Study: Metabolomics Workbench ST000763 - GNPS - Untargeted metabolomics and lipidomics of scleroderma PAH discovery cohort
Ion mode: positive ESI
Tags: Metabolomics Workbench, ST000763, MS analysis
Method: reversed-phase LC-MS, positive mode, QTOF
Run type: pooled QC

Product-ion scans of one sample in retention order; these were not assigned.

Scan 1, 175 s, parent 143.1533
Peak m/z   RA
59.063     16
60.049     1
84.082     5
101.108    12
143.155    100

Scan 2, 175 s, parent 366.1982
Peak m/z   RA
84.082     2
88.114     28
156.966    2
201.050    20
222.104    14
223.109    9
279.091    100
282.173    12
283.179    2
331.255    4
366.196    47

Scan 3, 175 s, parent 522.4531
Peak m/z   RA
83.089     5
88.113     3
88.120     5
102.134    3
104.104    10
109.102    1
119.087    4
132.136    1
133.102    3
135.117    4
184.071    26
212.239    7
229.192    6
243.175    2
279.227    3
307.258    9
349.270    5
349.292    2
349.329    2
379.283    19
451.399    23
469.382    8
469.401    45
486.397    5
487.410    89
504.420    17
505.405    32
505.430    100

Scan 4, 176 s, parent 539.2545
Peak m/z   RA
73.050     2
107.049    8
121.066    4
129.068    3
131.053    4
133.068    2
144.055    2
147.067    4
159.081    21
175.013    24
253.125    6
357.060    5
357.068    7
357.085    7
372.099    11
373.105    12
483.196    18
504.411    2
522.403    3
522.425    20
539.253    100

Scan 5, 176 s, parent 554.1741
Peak m/z   RA
73.049     2
207.033    11
223.063    29
265.022    1
267.000    22
281.051    25
297.082    5
341.020    4
355.070    78
371.102    100
419.177    1
420.192    3
429.091    2
445.124    2
503.111    3
519.140    6
537.147    8
554.173    25

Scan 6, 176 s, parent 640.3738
Peak m/z   RA
59.062     1
60.081     3
100.115    3
101.114    1
102.126    14
220.179    4
245.214    4
279.242    6
297.278    13
536.166    9
543.096    20
553.259    3
577.481    9
605.516    18
623.549    3
640.379    100

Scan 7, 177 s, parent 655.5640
Peak m/z   RA
59.063     9
125.107    3
219.170    3
338.036    3
375.184    1
393.095    2
394.102    1
402.240    2
426.336    1
444.337    4
444.353    4
470.114    1
525.196    4
526.176    3
526.193    8
553.265    3
554.277    2
581.224    2
581.247    3
582.240    32
582.290    1
595.325    3
620.295    10
638.149    2
638.307    100
638.393    4
655.557    94

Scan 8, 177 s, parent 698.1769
Peak m/z   RA
498.154    1
521.137    12
550.182    1
579.146    3
594.162    13
616.180    1
617.178    4
638.156    100
656.139    2
656.173    5
698.178    54

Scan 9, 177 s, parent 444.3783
Peak m/z   RA
59.062     23
102.126    12
199.073    8
315.172    21
315.189    7
363.286    11
371.168    34
399.244    42
399.253    8
399.270    4
408.401    12
409.369    18
427.234    20
427.306    61
427.333    8
427.368    4
444.382    100

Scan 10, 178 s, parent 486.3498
Peak m/z   RA
81.072     4
88.114     81
101.114    2
121.065    5
371.357    10
399.260    3
486.353    100

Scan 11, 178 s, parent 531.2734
Peak m/z   RA
91.056     1
111.045    1
115.056    1
117.070    1
119.086    58
129.055    1
133.065    12
135.081    2
157.100    1
199.112    1
235.148    3
237.162    1
243.101    2
261.111    1
263.127    11
277.107    1
279.123    1
307.116    4
397.199    10
411.178    8
531.273    100

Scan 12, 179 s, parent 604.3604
Peak m/z   RA
59.064     2
74.098     15
88.116     1
119.084    5
229.003    1
263.130    2
380.119    1
399.168    2
411.177    3
436.172    1
531.250    4
531.270    11
531.301    1
541.372    1
545.289    2
587.323    14
604.355    100

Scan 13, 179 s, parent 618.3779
Peak m/z   RA
88.077     2
88.113     49
119.085    1
133.065    1
133.097    1
161.132    2
184.078    1
263.131    1
337.240    1
397.203    1
435.163    2
453.221    1
500.161    1
531.279    7
557.174    1
558.157    1
559.167    5
573.309    2
573.330    2
616.209    1
618.375    100

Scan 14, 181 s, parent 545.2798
Peak m/z   RA
119.084    1
144.944    2
165.031    3
183.040    12
228.999    39
321.248    1
361.085    1
379.107    8
433.777    2
435.167    100
545.279    49

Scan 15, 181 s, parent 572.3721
Peak m/z   RA
88.112     38
88.121     8
133.061    9
133.067    21
255.162    19
378.341    24
379.353    24
425.321    25
512.282    78
555.319    29
555.362    29
555.430    48
572.372    100

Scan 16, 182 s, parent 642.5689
Peak m/z   RA
59.062     1
88.114     2
111.093    3
125.131    1
133.102    1
179.142    1
189.162    1
245.224    2
245.234    1
256.262    1
256.307    2
263.236    7
281.247    19
299.264    5
317.271    10
326.309    1
361.235    2
362.233    1
487.453    1
522.379    3
561.445    1
561.473    1
561.493    1
579.494    6
579.515    1
597.333    3
597.501    1
607.530    1
625.299    1
625.465    1
625.497    3
642.563    100

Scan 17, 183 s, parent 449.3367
Peak m/z   RA
59.063     98
84.082     4
104.990    13
117.008    7
147.014    4
243.013    28
263.106    10
315.224    11
331.083    12
348.186    12
367.281    100
389.251    19
389.276    17
405.269    29
414.327    15
417.159    19
432.356    7

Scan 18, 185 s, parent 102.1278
Peak m/z   RA
53.005     1
57.072     1
58.069     3
60.048     47
60.084     25
72.085     1
74.098     2
84.080     1
102.129    100

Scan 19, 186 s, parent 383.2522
Peak m/z   RA
323.225    100
341.234    2
383.254    50

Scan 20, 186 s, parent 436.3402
Peak m/z   RA
113.127    6
121.028    2
127.016    2
149.022    88
183.943    8
183.953    12
251.241    9
252.142    13
279.153    3
351.309    11
353.149    7
353.191    30
367.287    15
391.269    4
391.290    35
395.296    12
401.307    12
436.346    100

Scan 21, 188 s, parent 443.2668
Peak m/z   RA
309.210    49
323.225    100
324.222    1
327.225    3
341.233    2
365.236    2
383.246    22
383.278    5
443.265    59

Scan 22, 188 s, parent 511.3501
Peak m/z   RA
59.064     18
88.116     1
184.067    1
267.119    1
331.217    5
368.284    1
415.250    2
451.221    1
451.290    3
453.313    2
455.129    4
455.151    2
493.348    3
493.367    1
494.292    1
511.355    100

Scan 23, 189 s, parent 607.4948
Peak m/z   RA
165.095    2
323.225    100
341.226    2
367.291    1
431.357    1
431.391    6
605.408    1
607.496    62

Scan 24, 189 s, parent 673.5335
Peak m/z   RA
315.225    1
329.243    100
367.282    16
389.264    6
613.503    3
638.154    1
673.533    64

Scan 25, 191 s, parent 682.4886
Peak m/z   RA
119.084    1
253.248    1
271.262    1
324.186    14
327.288    9
338.200    12
367.277    1
398.212    2
398.235    1
430.245    6
499.382    2
588.210    1
608.463    3
609.255    2
622.193    2
622.468    1
622.492    2
623.365    5
637.306    1
637.340    1
646.374    1
664.484    15
665.285    1
665.323    14
680.324    2
682.491    100

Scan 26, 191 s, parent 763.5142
Peak m/z   RA
143.154    1
184.074    1
309.211    12
367.278    1
383.248    7
401.259    8
419.222    7
419.352    1
451.211    1
475.298    2
579.486    1
580.399    1
580.425    1
616.176    15
616.420    1
617.178    1
629.416    1
630.413    1
630.438    1
635.487    10
653.500    13
667.517    3
690.466    3
703.272    2
703.324    1
703.415    1
703.459    1
703.497    1
704.387    1
704.411    2
705.434    1
705.476    2
727.536    20
763.509    100

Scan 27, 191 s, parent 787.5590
Peak m/z   RA
184.073    3
185.077    1
309.209    16
323.226    2
383.249    6
401.256    4
443.261    100
443.322    2
443.345    3
503.198    4
607.486    2
635.490    4
635.528    1
653.504    7
667.520    10
668.515    2
705.467    1
727.382    1
727.435    4
727.537    28
728.523    1
769.506    2
787.559    93

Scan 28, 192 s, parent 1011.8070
Peak m/z   RA
309.210    5
323.227    1
383.245    2
401.258    2
635.494    2
665.387    1
667.518    92
727.537    10
951.568    1
951.634    2
951.710    2
951.788    2
1011.808   100

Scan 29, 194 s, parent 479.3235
Peak m/z   RA
59.063     29
88.081     1
88.113     51
89.115     13
112.076    1
205.158    1
266.153    1
284.266    1
306.181    1
323.217    4
323.243    3
362.172    2
383.297    1
396.219    1
405.340    1
413.261    7
419.216    5
419.239    5
435.261    2
443.342    1
443.377    3
461.362    1
461.395    1
461.404    2
461.421    1
462.355    1
477.804    2
479.325    100

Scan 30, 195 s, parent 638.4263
Peak m/z   RA
59.063     19
353.187    1
354.189    1
526.217    1
582.260    1
582.286    1
621.298    1
621.324    1
636.397    1
638.426    100

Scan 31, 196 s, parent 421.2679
Peak m/z   RA
57.069     1
59.066     2
71.089     2
84.082     3
88.114     1
97.104     2
113.001    29
143.153    3
169.026    100
257.001    8
300.983    4
308.190    1
314.002    2
321.140    3
326.043    5
338.203    1
338.221    6
338.975    1
339.205    9
344.064    3
379.237    3
403.348    1
404.179    1
421.267    73

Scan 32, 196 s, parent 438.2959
Peak m/z   RA
113.000    14
169.026    74
239.148    2
253.255    2
393.291    2
421.268    100
421.349    1
438.298    24

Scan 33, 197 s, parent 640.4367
Peak m/z   RA
59.063     3
60.067     3
88.110     1
119.092    2
165.032    2
223.127    1
250.105    1
250.177    18
279.230    7
279.256    3
299.206    1
307.271    5
338.200    3
356.202    3
413.266    8
460.146    7
477.292    2
518.169    13
536.182    9
553.401    4
577.375    2
580.149    2
580.200    10
580.372    4
584.276    4
584.343    7
586.443    3
587.488    4
595.493    6
605.517    21
622.189    5
622.433    3
623.360    3
623.554    3
638.387    1
640.432    100

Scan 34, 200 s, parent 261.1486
Peak m/z   RA
98.977     100
99.978     23
101.950    10
140.009    38
141.001    23
141.006    15
141.034    23
158.999    20
159.025    12
160.000    8
160.033    14
160.042    12
201.056    9
201.095    14
219.097    10
220.061    10
261.146    24

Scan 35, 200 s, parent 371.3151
Peak m/z   RA
55.057     5
57.073     6
59.063     27
71.087     11
83.047     6
88.113     23
101.060    27
111.043    31
129.054    100
129.091    2
147.066    37
241.181    35
259.185    7
259.195    23
284.194    7
326.281    2
326.306    5
371.312    86

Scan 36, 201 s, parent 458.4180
Peak m/z   RA
88.114     100
90.059     2
338.179    14
338.209    12
339.332    5
395.369    13
397.275    3
398.254    2
398.293    27
422.406    8
423.363    3
441.339    2
458.416    83

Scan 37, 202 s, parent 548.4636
Peak m/z   RA
88.115     1
95.083     3
111.046    1
119.086    37
133.063    6
135.086    2
135.122    1
137.128    1
177.166    1
181.123    1
223.169    2
235.151    3
247.138    2
251.192    2
251.209    1
263.129    11
279.229    5
307.115    2
307.132    1
333.255    1
397.203    12
411.183    9
488.249    3
489.253    4
513.435    2
531.273    100
531.445    15
548.462    18

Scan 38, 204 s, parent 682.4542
Peak m/z   RA
59.064     12
119.085    13
133.065    13
235.146    6
237.162    6
279.120    4
307.119    3
353.188    7
397.200    9
411.180    11
441.185    6
505.154    6
505.165    5
531.263    17
531.287    8
545.243    7
581.241    3
581.280    13
607.249    3
608.252    17
609.270    2
614.199    2
619.384    2
619.439    2
622.184    19
637.301    19
637.340    63
638.350    2
665.336    50
682.450    100

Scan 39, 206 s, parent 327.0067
Peak m/z   RA
80.979     10
98.984     100
152.054    5
152.064    22
153.070    14
168.058    10
174.993    52
215.022    34
228.095    13
251.000    84
251.047    33
327.011    92

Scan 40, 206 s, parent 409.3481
Peak m/z   RA
57.075     3
71.089     3
72.088     2
113.134    6
114.136    3
121.026    2
122.033    1
143.090    1
149.024    100
150.026    54
167.034    12
168.037    10
261.152    2
262.151    8
279.160    6
280.164    10
280.175    7
308.196    1
349.246    3
391.280    3
391.361    4
392.239    1
392.286    87
409.349    83
